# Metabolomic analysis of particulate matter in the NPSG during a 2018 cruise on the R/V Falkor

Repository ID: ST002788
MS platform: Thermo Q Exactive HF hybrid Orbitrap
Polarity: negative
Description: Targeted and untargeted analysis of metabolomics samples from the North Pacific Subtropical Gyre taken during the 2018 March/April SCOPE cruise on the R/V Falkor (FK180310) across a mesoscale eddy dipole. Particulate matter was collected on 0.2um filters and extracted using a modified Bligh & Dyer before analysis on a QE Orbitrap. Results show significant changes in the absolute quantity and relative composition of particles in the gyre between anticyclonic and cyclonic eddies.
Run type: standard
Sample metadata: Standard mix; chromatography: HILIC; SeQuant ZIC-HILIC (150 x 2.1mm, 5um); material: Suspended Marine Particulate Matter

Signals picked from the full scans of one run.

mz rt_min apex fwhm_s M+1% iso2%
215.074 7.23 1.1e5 7 - -
346.081 7.23 9.0e4 10 - -
314.073 7.23 9.0e4 7 - -
105.045 7.25 4.9e5 9 - -
130.040 7.25 4.8e5 17 - -
108.056 7.25 1.4e5 6 - -
164.082 7.25 9.6e4 5 - -
116.949 7.25 7.4e4 7 - -
89.023 7.26 5.4e5 28 - -
282.058 7.26 3.4e5 15 - -
136.051 7.26 3.4e5 6 - -
175.062 7.26 2.3e5 5 - -
144.056 7.26 2.0e5 16 - -
393.098 7.26 1.4e5 15 - -
119.024 7.26 9.8e4 5 - -
317.161 7.26 9.4e4 8 - -
60.870 7.29 3.4e5 11 - -
133.040 7.29 1.5e5 13 - -
140.968 7.29 9.8e4 16 - -
346.872 7.31 1.0e5 9 - -
113.060 7.31 7.3e4 7 - -
307.140 7.32 1.2e5 6 - -
293.176 7.32 1.0e5 11 - -
263.114 7.34 1.1e5 9 - -
100.003 7.34 1.1e5 15 - -
189.077 7.35 2.9e5 6 - -
146.071 7.35 2.0e5 16 - -
96.055 7.35 1.5e5 13 - -
190.073 7.35 1.2e5 11 - -
289.093 7.37 1.6e5 16 - -
171.102 7.37 9.1e4 12 - -
82.029 7.38 5.4e5 6 - -
68.013 7.38 5.4e5 7 - -
82.040 7.38 5.3e5 6 - -
136.051 7.38 5.1e5 5 - -
171.067 7.38 5.0e5 7 - -
66.009 7.38 4.7e5 5 - -
186.078 7.38 4.7e5 5 - -
163.062 7.38 4.7e5 5 - -
134.035 7.38 4.6e5 12 - -
157.051 7.38 4.6e5 12 - -
122.035 7.38 4.3e5 5 - -
133.051 7.38 4.1e5 8 - -
123.055 7.38 4.0e5 18 - -
150.066 7.38 3.8e5 8 - -
162.066 7.38 3.3e5 6 - -
110.035 7.38 3.3e5 19 - -
147.067 7.38 3.2e5 12 - -
124.051 7.38 2.9e5 26 - -
99.019 7.38 2.5e5 5 - -
108.019 7.38 2.3e5 5 - -
173.082 7.38 2.1e5 17 - -
202.072 7.38 2.1e5 5 - -
172.062 7.38 2.1e5 6 - -
198.078 7.38 2.0e5 22 - -
95.024 7.38 2.0e5 6 - -
90.009 7.38 1.9e5 16 - -
134.071 7.38 1.8e5 8 - -
125.035 7.38 1.7e5 18 - -
146.035 7.38 1.7e5 14 - -
97.040 7.38 1.7e5 14 - -
121.040 7.38 1.6e5 11 - -
187.097 7.38 1.6e5 12 - -
60.979 7.38 1.6e5 7 - -
187.062 7.38 1.3e5 16 - -
213.089 7.38 1.2e5 18 - -
80.011 7.38 1.1e5 7 - -
164.082 7.38 1.1e5 16 - -
160.051 7.38 1.1e5 6 - -
99.008 7.38 1.0e5 7 - -
135.055 7.38 9.6e4 18 - -
74.024 7.40 1.4e5 11 - -
333.156 7.40 1.1e5 18 - -
275.114 7.40 1.0e5 5 - -
184.062 7.40 8.1e4 11 - -
256.236 7.41 1.4e5 9 - -
61.008 7.46 1.6e5 17 - -
133.015 7.46 1.3e5 7 - -
206.952 7.46 1.2e5 20 - -
117.091 7.49 1.2e5 38 - -
60.869 7.50 4.5e5 5 - -
190.021 7.50 1.4e5 15 - -
157.997 7.50 1.3e5 26 - -
129.091 7.52 1.4e5 55 - -
117.055 7.52 7.5e4 12 - -
99.044 7.53 1.4e5 7 - -
90.009 7.53 1.4e5 6 - -
103.998 7.53 6.3e4 7 - -
133.059 7.55 6.6e4 6 - -
61.027 7.56 2.6e5 20 - -
61.002 7.58 3.8e5 12 - -
137.035 7.58 3.3e5 6 - -
65.013 7.58 3.1e5 14 - -
96.055 7.58 1.5e5 18 - -
119.034 7.58 1.1e5 16 - -
60.869 7.60 4.2e5 8 - -
213.073 7.60 1.1e5 28 - -
256.947 7.60 8.4e4 7 - -
60.957 7.63 3.0e5 28 - -
61.004 7.63 1.4e5 4 - -
83.013 7.63 1.2e5 10 - -
202.073 7.63 9.9e4 6 - -
121.028 7.64 1.8e5 46 - -
63.999 7.66 1.3e5 9 - -
61.009 7.66 1.2e5 17 - -
213.089 7.66 1.2e5 9 - -
146.035 7.66 1.0e5 10 - -
100.003 7.66 7.5e4 6 - -
137.939 7.67 1.5e5 84 - -
284.268 7.67 9.7e4 14 - -
60.974 7.69 1.4e5 23 - -
89.023 7.70 5.1e5 14 - -
185.154 7.70 7.3e4 7 - -
154.946 7.72 4.2e5 5 - -
560.876 7.72 4.0e5 12 - -
237.124 7.72 3.9e5 4 - -
97.065 7.72 3.3e5 5 - -
135.970 7.72 3.1e5 16 - -
249.970 7.72 3.0e5 7 - -
217.108 7.72 2.6e5 5 - -
105.959 7.72 2.2e5 5 - -
93.008 7.72 1.9e5 19 - -
245.103 7.72 1.8e5 17 - -
111.019 7.72 1.8e5 47 - -
256.236 7.72 1.8e5 10 - -
293.176 7.72 1.7e5 11 - -
201.113 7.72 1.6e5 25 - -
336.328 7.72 1.6e5 6 - -
185.045 7.72 1.5e5 14 - -
263.114 7.72 1.5e5 41 - -
333.156 7.72 1.4e5 25 - -
275.114 7.72 1.3e5 7 - -
170.996 7.72 1.3e5 9 - -
108.019 7.72 1.1e5 11 - -
149.046 7.72 1.0e5 11 - -
108.055 7.72 9.7e4 13 - -
317.161 7.72 9.4e4 15 - -
140.967 7.72 9.4e4 5 - -
157.000 7.73 1.0e5 26 - -
157.015 7.73 1.0e5 12 - -
99.008 7.73 8.8e4 16 - -
198.956 7.75 8.8e4 11 - -
268.104 7.76 9.4e4 7 - -
71.013 7.78 5.2e5 14 - -
151.039 7.78 1.0e5 12 - -
155.070 7.78 8.4e4 6 - -
158.007 7.78 8.3e4 12 - -
216.072 7.79 2.4e5 13 - -
328.906 7.79 6.5e4 6 - -
348.870 7.81 1.0e5 5 - -
241.108 7.81 1.0e5 11 - -
123.901 7.82 2.7e5 74 - -
61.027 7.82 2.5e5 19 - -
61.036 7.82 2.2e5 37 - -
307.140 7.82 1.1e5 15 - -
117.003 7.84 1.2e5 16 - -
346.872 7.84 9.7e4 12 - -
160.051 7.84 8.8e4 5 - -
273.098 7.85 1.1e5 42 - -
202.073 7.85 8.9e4 6 - -
96.984 7.85 8.4e4 8 - -
146.024 7.85 7.2e4 6 - -
60.974 7.87 1.8e5 15 - -
74.024 7.90 1.5e5 10 - -
125.899 7.91 9.5e4 7 - -
174.940 7.91 7.6e4 12 - -
102.055 7.91 6.6e4 7 - -
94.029 7.91 6.2e4 6 - -
227.335 7.95 1.1e5 10 - -
317.161 7.95 7.0e4 6 - -
60.870 7.96 5.4e5 20 - -
271.119 7.99 1.1e5 25 - -
134.071 8.01 1.2e5 9 - -
160.051 8.02 8.8e4 8 - -
107.043 8.04 4.4e5 4 - -
95.024 8.04 2.3e5 18 - -
187.062 8.04 2.1e5 14 - -
135.055 8.04 1.3e5 12 - -
119.024 8.04 1.0e5 12 - -
202.073 8.04 1.0e5 13 - -
174.940 8.04 8.6e4 8 - -
186.062 8.05 1.9e5 11 - -
193.973 8.05 9.0e4 5 - -
171.138 8.05 8.4e4 7 - -
99.019 8.07 1.3e5 21 - -
157.015 8.07 1.1e5 19 - -
116.933 8.08 2.9e5 73 - -
61.016 8.08 2.4e5 11 - -
89.013 8.08 1.1e5 10 - -
60.967 8.10 4.3e5 22 - -
171.847 8.10 1.3e5 11 - -
227.342 8.10 1.1e5 15 - -
252.884 8.10 9.4e4 7 - -
105.045 8.11 5.4e5 13 - -
92.024 8.11 5.3e5 9 - -
120.056 8.11 5.2e5 15 - -
82.040 8.11 5.1e5 4 - -
130.040 8.11 5.1e5 14 - -
118.040 8.11 5.0e5 14 - -
157.051 8.11 4.7e5 8 - -
